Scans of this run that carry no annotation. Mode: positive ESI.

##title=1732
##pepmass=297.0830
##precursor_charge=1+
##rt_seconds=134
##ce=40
Peak m/z	rel_int
67.054	0.04
73.047	0.57
91.058	0.28
95.085	0.04
118.069	0.03
133.065	0.05
192.102	0.03
198.025	0.03
209.012	0.06
223.027	0.04
225.044	0.30
227.023	0.07
229.002	0.04
229.176	0.04
248.988	0.13
265.020	0.16
267.000	0.90
281.051	0.42
281.083	0.03
283.031	1.00
283.066	0.05
297.082	0.04

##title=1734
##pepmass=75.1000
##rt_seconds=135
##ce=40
Peak m/z	rel_int
55.934	0.01
58.029	0.07
75.100	1.00

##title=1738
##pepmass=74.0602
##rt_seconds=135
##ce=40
Peak m/z	rel_int
74.060	0.04
74.097	1.00

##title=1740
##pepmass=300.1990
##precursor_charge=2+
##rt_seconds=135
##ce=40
Peak m/z	rel_int
57.070	0.12
62.060	0.15
81.070	0.27
84.081	0.19
89.060	0.24
99.044	0.17
102.092	0.62
115.039	0.12
123.117	0.40
133.086	0.12
143.094	0.20
145.050	0.15
159.066	0.22
193.139	0.84
200.022	0.09
202.108	0.31
216.123	0.30
250.156	0.14
283.176	0.30
300.199	1.00
302.060	0.10
302.198	0.11

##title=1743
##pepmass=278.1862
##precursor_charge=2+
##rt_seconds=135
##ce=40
Peak m/z	rel_int
57.070	0.05
58.065	0.57
67.055	0.06
81.070	0.32
84.081	0.15
98.096	0.06
99.044	0.21
102.091	0.08
115.039	0.08
123.117	0.51
140.144	0.13
145.051	0.13
149.024	0.40
156.139	0.14
159.066	0.24
171.126	1.00
171.626	0.06
202.108	0.40
212.164	0.06
216.124	0.29
258.171	0.25
278.186	0.85

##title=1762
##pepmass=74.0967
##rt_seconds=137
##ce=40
Peak m/z	rel_int
73.991	0.01
74.060	0.05
74.097	1.00

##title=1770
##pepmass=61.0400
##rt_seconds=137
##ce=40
Peak m/z	rel_int
51.061	0.02
55.727	0.02
61.040	1.00

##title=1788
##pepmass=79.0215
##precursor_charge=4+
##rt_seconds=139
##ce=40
Peak m/z	rel_int
53.933	0.01
61.011	0.16
62.019	0.05
63.998	0.56
79.021	1.00
95.049	0.02
104.767	0.01
105.045	0.01
116.558	0.01
123.217	0.01
142.298	0.01
164.510	0.01
229.812	0.01

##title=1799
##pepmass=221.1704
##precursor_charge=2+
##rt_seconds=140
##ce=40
Peak m/z	rel_int
57.070	0.09
58.066	0.61
62.060	0.14
67.055	0.06
81.070	0.30
84.081	0.11
85.065	0.09
95.086	0.07
102.092	0.79
119.086	0.06
123.117	0.68
140.144	0.19
161.133	0.07
171.126	0.37
181.027	0.11
202.108	0.12
221.171	1.00
258.171	0.59
301.212	0.11
302.197	0.14
304.215	0.07
380.280	0.11

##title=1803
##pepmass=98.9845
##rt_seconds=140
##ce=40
Peak m/z	rel_int
91.929	0.02
98.984	1.00

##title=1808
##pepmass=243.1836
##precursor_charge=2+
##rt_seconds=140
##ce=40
Peak m/z	rel_int
57.070	0.09
62.060	0.12
81.070	0.15
84.081	0.08
85.065	0.11
95.086	0.05
102.092	1.00
105.070	0.04
107.050	0.09
123.044	0.13
123.117	0.36
133.065	0.17
143.095	0.06
145.050	0.10
173.124	0.04
193.139	0.35
193.641	0.05
202.108	0.18
243.184	0.78
302.197	0.25
345.239	0.15
424.308	0.04

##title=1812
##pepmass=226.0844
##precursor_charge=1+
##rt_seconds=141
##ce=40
Peak m/z	rel_int
55.055	0.48
67.055	0.35
69.070	0.57
81.070	0.97
91.055	0.87
93.070	0.58
95.086	0.58
96.913	0.30
97.101	0.48
100.076	0.41
109.102	1.00
123.117	0.45
145.964	0.36
152.107	0.39
163.150	0.47
180.176	0.66
198.114	0.90
210.013	0.66
226.085	0.54

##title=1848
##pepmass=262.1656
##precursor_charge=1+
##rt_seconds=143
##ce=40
Peak m/z	rel_int
91.055	1.00
145.052	0.36
169.087	0.70
171.200	0.37
216.138	0.55
244.134	0.76

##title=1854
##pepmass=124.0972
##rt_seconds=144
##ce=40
Peak m/z	rel_int
81.053	1.00

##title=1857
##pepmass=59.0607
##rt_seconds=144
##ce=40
Peak m/z	rel_int
59.050	0.37
59.061	1.00

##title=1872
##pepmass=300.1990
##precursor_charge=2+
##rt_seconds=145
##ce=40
Peak m/z	rel_int
62.060	0.11
81.070	0.26
84.081	0.21
89.060	0.27
99.044	0.19
102.092	0.65
115.039	0.11
123.117	0.48
133.086	0.17
143.094	0.21
145.050	0.18
159.065	0.22
193.139	0.76
193.641	0.12
202.108	0.36
216.124	0.35
250.155	0.17
283.176	0.35
284.029	0.09
300.199	1.00
302.061	0.10
302.196	0.10

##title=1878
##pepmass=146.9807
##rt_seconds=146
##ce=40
Peak m/z	rel_int
64.928	0.30
73.020	0.13
119.085	0.15
123.965	1.00
130.029	0.23

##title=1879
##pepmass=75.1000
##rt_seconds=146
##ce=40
Peak m/z	rel_int
57.034	0.01
58.029	0.06
66.248	0.01
70.929	0.01
72.355	0.01
73.323	0.01
75.100	1.00

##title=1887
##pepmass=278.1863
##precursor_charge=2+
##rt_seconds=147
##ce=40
Peak m/z	rel_int
57.070	0.08
58.066	0.66
81.070	0.34
84.081	0.16
95.086	0.07
99.044	0.19
115.039	0.10
123.117	0.55
140.144	0.11
145.050	0.17
149.024	0.44
156.139	0.16
159.066	0.23
171.126	1.00
171.627	0.09
184.134	0.07
202.108	0.38
216.123	0.26
226.400	0.08
258.171	0.28
278.186	0.86
304.218	0.08

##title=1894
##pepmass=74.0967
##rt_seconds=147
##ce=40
Peak m/z	rel_int
74.060	0.05
74.097	1.00

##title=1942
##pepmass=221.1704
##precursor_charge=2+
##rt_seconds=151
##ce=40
Peak m/z	rel_int
57.070	0.08
58.065	0.67
62.060	0.17
67.055	0.08
81.070	0.33
84.081	0.15
85.065	0.08
95.086	0.08
102.092	0.91
123.117	0.69
128.108	0.05
140.144	0.12
171.126	0.30
181.027	0.06
202.108	0.08
221.171	1.00
226.561	0.06
258.170	0.67
301.213	0.04
302.197	0.14
304.227	0.07
380.281	0.12

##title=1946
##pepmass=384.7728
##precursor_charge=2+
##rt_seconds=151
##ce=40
Peak m/z	rel_int
57.070	0.06
67.055	0.11
79.055	0.08
81.070	0.21
84.081	0.15
91.054	0.06
93.070	0.06
95.086	0.07
102.092	0.73
105.070	0.05
119.086	0.04
123.117	0.21
145.050	0.10
184.134	0.05
184.170	0.06
202.109	0.22
234.178	0.05
284.186	0.05
302.196	0.04
334.725	0.08
384.773	1.00
585.377	0.04

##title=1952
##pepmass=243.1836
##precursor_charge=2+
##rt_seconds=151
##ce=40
Peak m/z	rel_int
57.070	0.08
62.060	0.12
67.055	0.05
81.070	0.20
84.081	0.10
85.065	0.10
95.086	0.05
102.092	1.00
105.070	0.04
107.049	0.10
123.044	0.14
123.117	0.35
133.065	0.18
143.095	0.08
145.050	0.10
164.610	0.04
193.139	0.35
202.108	0.17
215.152	0.04
243.184	0.82
302.197	0.24
345.240	0.12

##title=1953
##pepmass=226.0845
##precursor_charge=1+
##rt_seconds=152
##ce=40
Peak m/z	rel_int
70.103	0.34
81.070	0.45
83.086	0.40
91.054	1.00
93.070	0.47
95.086	0.69
107.086	0.44
114.092	0.40
121.102	0.44
138.128	0.40
163.149	0.49
180.175	0.69
198.113	0.37
198.187	0.43
202.875	0.36
210.013	0.77
226.085	0.41

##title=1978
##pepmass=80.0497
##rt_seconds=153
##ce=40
Peak m/z	rel_int
53.039	0.02
80.050	1.00

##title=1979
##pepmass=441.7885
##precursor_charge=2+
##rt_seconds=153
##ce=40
Peak m/z	rel_int
67.054	0.04
81.070	0.19
84.081	0.24
85.029	0.16
85.065	0.06
95.085	0.05
99.044	0.05
102.092	1.00
103.094	0.04
123.117	0.24
140.144	0.17
145.050	0.09
159.065	0.06
184.134	0.06
184.170	0.08
202.108	0.18
216.124	0.15
334.729	0.09
341.244	0.04
441.788	0.59
553.676	0.04
717.463	0.04

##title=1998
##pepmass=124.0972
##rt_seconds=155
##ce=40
Peak m/z	rel_int
81.053	1.00
96.919	0.26

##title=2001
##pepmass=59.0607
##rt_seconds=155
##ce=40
Peak m/z	rel_int
56.027	0.03
59.061	1.00

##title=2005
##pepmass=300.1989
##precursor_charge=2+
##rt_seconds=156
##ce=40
Peak m/z	rel_int
57.070	0.12
58.065	0.10
62.060	0.12
81.070	0.31
84.081	0.20
89.060	0.37
99.044	0.18
102.092	0.55
115.039	0.10
123.117	0.44
133.086	0.17
143.095	0.20
145.050	0.16
159.066	0.24
193.139	0.70
202.108	0.28
216.124	0.32
250.154	0.18
283.176	0.42
300.200	1.00
302.060	0.11
302.196	0.11

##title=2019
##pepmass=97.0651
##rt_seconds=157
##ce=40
Peak m/z	rel_int
69.070	0.11
70.065	0.04
79.054	0.14
97.065	1.00

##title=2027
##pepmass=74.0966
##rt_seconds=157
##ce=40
Peak m/z	rel_int
74.060	0.06
74.097	1.00

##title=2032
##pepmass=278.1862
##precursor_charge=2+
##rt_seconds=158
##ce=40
Peak m/z	rel_int
57.070	0.08
58.065	0.70
81.070	0.39
84.081	0.20
95.086	0.08
97.065	0.06
99.044	0.24
102.091	0.10
115.039	0.14
123.117	0.49
140.144	0.16
145.050	0.15
149.024	0.42
156.139	0.14
159.065	0.19
171.126	1.00
171.627	0.08
202.108	0.37
216.124	0.26
258.170	0.30
278.186	0.96
301.212	0.06

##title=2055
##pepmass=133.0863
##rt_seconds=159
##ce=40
Peak m/z	rel_int
89.060	0.33
91.055	0.35
95.073	0.25
105.070	1.00

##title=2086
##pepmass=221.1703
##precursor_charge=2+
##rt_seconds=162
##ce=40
Peak m/z	rel_int
57.070	0.06
58.066	0.65
62.060	0.18
67.054	0.05
81.070	0.32
84.081	0.11
85.065	0.08
95.086	0.06
102.092	0.89
123.117	0.71
128.107	0.05
140.144	0.14
148.113	0.05
161.133	0.06
171.126	0.23
181.027	0.07
202.108	0.06
221.171	1.00
258.171	0.68
301.212	0.06
302.198	0.13
380.280	0.11

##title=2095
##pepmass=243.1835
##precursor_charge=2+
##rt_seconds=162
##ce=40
Peak m/z	rel_int
57.070	0.10
58.065	0.05
62.060	0.11
81.070	0.20
84.081	0.12
85.065	0.11
102.092	1.00
107.049	0.08
123.044	0.15
123.117	0.34
133.065	0.13
143.094	0.09
145.050	0.08
173.124	0.04
193.139	0.40
193.641	0.05
202.108	0.19
215.152	0.06
243.184	0.93
302.196	0.24
345.240	0.12
424.308	0.04

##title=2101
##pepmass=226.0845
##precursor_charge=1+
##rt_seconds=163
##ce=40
Peak m/z	rel_int
54.970	0.30
55.055	0.55
67.054	0.46
69.070	0.75
71.049	0.40
81.070	1.00
83.086	0.90
91.054	0.54
95.086	0.42
97.102	0.50
106.038	0.31
107.085	0.36
109.102	0.65
146.118	0.38
180.175	0.87
198.115	0.47
210.013	0.70
212.009	0.44
219.775	0.39
226.086	0.81

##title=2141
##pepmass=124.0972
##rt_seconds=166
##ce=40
Peak m/z	rel_int
56.954	0.12
71.942	0.12
80.050	0.30
81.053	1.00
83.060	0.18
101.070	0.29

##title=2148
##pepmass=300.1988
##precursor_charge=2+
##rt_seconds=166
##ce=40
Peak m/z	rel_int
57.070	0.13
58.065	0.12
81.070	0.37
84.081	0.20
89.060	0.64
93.070	0.12
99.044	0.18
102.092	0.72
123.117	0.53
133.086	0.34
143.094	0.18
145.050	0.16
159.065	0.23
163.149	0.20
177.113	0.12
193.139	0.69
202.108	0.35
216.124	0.40
250.155	0.16
283.175	0.88
300.199	1.00
302.197	0.13

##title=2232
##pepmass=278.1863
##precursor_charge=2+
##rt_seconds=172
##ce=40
Peak m/z	rel_int
57.070	0.10
58.065	0.70
81.070	0.36
84.081	0.16
99.044	0.20
102.091	0.09
115.039	0.12
120.081	0.11
123.117	0.43
130.065	0.08
132.066	0.10
140.144	0.13
145.050	0.18
149.024	0.73
156.139	0.14
159.066	0.21
171.126	1.00
202.108	0.40
216.123	0.22
258.170	0.28
278.186	0.86
304.232	0.10

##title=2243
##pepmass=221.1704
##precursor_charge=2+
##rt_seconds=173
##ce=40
Peak m/z	rel_int
57.070	0.13
58.065	0.69
62.061	0.16
81.070	0.37
84.081	0.12
85.065	0.10
95.086	0.09
102.092	0.89
119.086	0.11
123.117	0.59
130.066	0.13
140.144	0.16
148.113	0.10
158.060	0.17
161.133	0.11
171.126	0.29
175.087	0.40
206.162	0.15
221.171	1.00
258.171	0.66
302.197	0.16
380.281	0.13

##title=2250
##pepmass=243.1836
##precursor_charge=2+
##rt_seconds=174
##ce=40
Peak m/z	rel_int
57.070	0.10
62.060	0.12
81.070	0.20
84.081	0.18
85.065	0.09
102.092	1.00
107.049	0.06
111.054	0.20
117.055	0.06
123.044	0.11
123.117	0.37
127.051	0.27
133.065	0.13
138.092	0.21
143.094	0.07
145.050	0.10
168.075	0.12
193.139	0.37
202.107	0.17
243.184	0.82
302.197	0.23
345.239	0.12

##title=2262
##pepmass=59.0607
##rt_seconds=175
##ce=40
Peak m/z	rel_int
58.646	0.02
59.049	0.40
59.061	1.00

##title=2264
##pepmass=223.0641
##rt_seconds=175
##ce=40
Peak m/z	rel_int
67.054	0.02
73.047	0.06
79.054	0.03
81.070	0.04
93.070	0.08
95.086	0.04
107.085	0.04
120.081	0.03
121.029	0.04
121.101	0.03
123.080	0.02
135.081	0.02
149.024	1.00
149.096	0.03
163.148	0.04
177.055	0.25
191.001	0.06
205.158	0.03
207.033	0.09
209.012	0.30
223.064	0.43

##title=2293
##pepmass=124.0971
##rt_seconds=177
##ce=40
Peak m/z	rel_int
80.050	0.88
81.053	1.00
83.060	0.47
96.045	0.47

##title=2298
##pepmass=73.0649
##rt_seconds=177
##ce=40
Peak m/z	rel_int
55.055	0.05
73.065	1.00

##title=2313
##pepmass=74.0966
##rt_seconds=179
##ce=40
Peak m/z	rel_int
74.060	0.07
74.097	1.00

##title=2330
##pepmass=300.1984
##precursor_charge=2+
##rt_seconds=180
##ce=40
Peak m/z	rel_int
57.070	0.11
62.060	0.11
81.070	0.28
84.081	0.15
89.060	0.73
99.044	0.10
102.092	0.50
123.117	0.34
133.086	0.35
143.094	0.15
152.107	0.12
159.066	0.21
177.112	0.16
193.139	0.55
202.108	0.25
212.069	0.13
216.124	0.27
250.154	0.14
272.149	0.13
283.176	1.00
300.199	0.82
302.195	0.11

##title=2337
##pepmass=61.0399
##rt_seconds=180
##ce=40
Peak m/z	rel_int
61.040	1.00

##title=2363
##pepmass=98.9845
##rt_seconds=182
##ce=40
Peak m/z	rel_int
98.984	1.00
99.045	0.05
99.056	0.15
99.092	0.09

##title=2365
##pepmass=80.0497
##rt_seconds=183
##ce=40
Peak m/z	rel_int
65.001	0.01
80.050	1.00

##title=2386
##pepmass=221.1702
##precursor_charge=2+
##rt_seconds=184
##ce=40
Peak m/z	rel_int
58.065	0.92
62.060	0.17
81.070	0.40
85.065	0.14
95.086	0.11
102.092	0.94
119.086	0.10
123.117	0.69
140.143	0.17
148.113	0.10
161.133	0.11
171.126	0.48
181.027	0.13
202.109	0.14
206.163	0.19
221.171	1.00
226.417	0.16
239.096	0.11
258.170	0.66
301.210	0.12
302.196	0.14
380.278	0.14

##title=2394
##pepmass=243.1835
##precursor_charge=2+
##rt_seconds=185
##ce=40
Peak m/z	rel_int
57.070	0.10
62.060	0.11
67.055	0.08
81.070	0.20
84.081	0.13
85.065	0.11
102.092	1.00
105.070	0.12
107.049	0.36
111.054	0.19
123.044	0.54
123.117	0.39
127.051	0.12
133.065	0.50
143.095	0.09
145.050	0.11
193.139	0.36
202.107	0.19
243.184	0.86
302.197	0.24
345.239	0.16
424.305	0.06

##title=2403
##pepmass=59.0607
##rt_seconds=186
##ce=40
Peak m/z	rel_int
59.049	0.36
59.061	1.00

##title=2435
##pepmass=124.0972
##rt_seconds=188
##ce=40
Peak m/z	rel_int
80.050	1.00
80.985	0.25
81.053	0.63
83.060	0.55
91.114	0.29
96.045	0.41
96.081	0.30
96.985	0.29

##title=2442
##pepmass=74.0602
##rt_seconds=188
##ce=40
Peak m/z	rel_int
56.050	0.10
74.060	1.00

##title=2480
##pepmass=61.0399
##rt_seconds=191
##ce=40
Peak m/z	rel_int
50.283	0.01
50.918	0.01
51.726	0.02
52.852	0.01
55.647	0.01
56.031	0.01
57.138	0.01
57.586	0.01
57.952	0.01
58.079	0.01
58.271	0.01
59.023	0.01
61.040	1.00

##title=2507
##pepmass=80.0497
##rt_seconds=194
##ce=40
Peak m/z	rel_int
53.039	0.02
80.050	1.00

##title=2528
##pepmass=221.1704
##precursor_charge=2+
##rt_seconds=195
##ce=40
Peak m/z	rel_int
58.066	0.07
72.045	0.12
73.048	0.06
85.065	0.06
86.068	0.08
90.055	1.00
91.058	0.50
96.053	0.06
98.024	0.13
99.027	0.11
102.091	0.11
104.079	0.07
116.035	0.10
117.038	0.09
123.117	0.09
124.076	0.06
125.080	0.18
143.090	0.10
185.101	0.41
203.111	0.64
221.170	0.12
258.171	0.08

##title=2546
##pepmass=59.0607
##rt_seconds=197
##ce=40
Peak m/z	rel_int
55.759	0.02
59.061	1.00

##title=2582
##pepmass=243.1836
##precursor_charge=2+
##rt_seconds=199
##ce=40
Peak m/z	rel_int
57.070	0.15
58.066	0.11
62.060	0.12
81.070	0.32
84.081	0.12
85.065	0.17
95.086	0.10
102.092	1.00
107.049	0.17
111.054	0.38
123.045	0.21
123.117	0.38
127.051	0.23
133.065	0.19
140.081	0.13
145.050	0.13
168.076	0.19
193.139	0.53
202.108	0.18
243.184	0.71
302.197	0.27
345.240	0.16

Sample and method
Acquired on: Thermo Q Exactive HF-X Orbitrap
Run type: pooled QC
Method: positive ion data-dependent MS/MS
Sample: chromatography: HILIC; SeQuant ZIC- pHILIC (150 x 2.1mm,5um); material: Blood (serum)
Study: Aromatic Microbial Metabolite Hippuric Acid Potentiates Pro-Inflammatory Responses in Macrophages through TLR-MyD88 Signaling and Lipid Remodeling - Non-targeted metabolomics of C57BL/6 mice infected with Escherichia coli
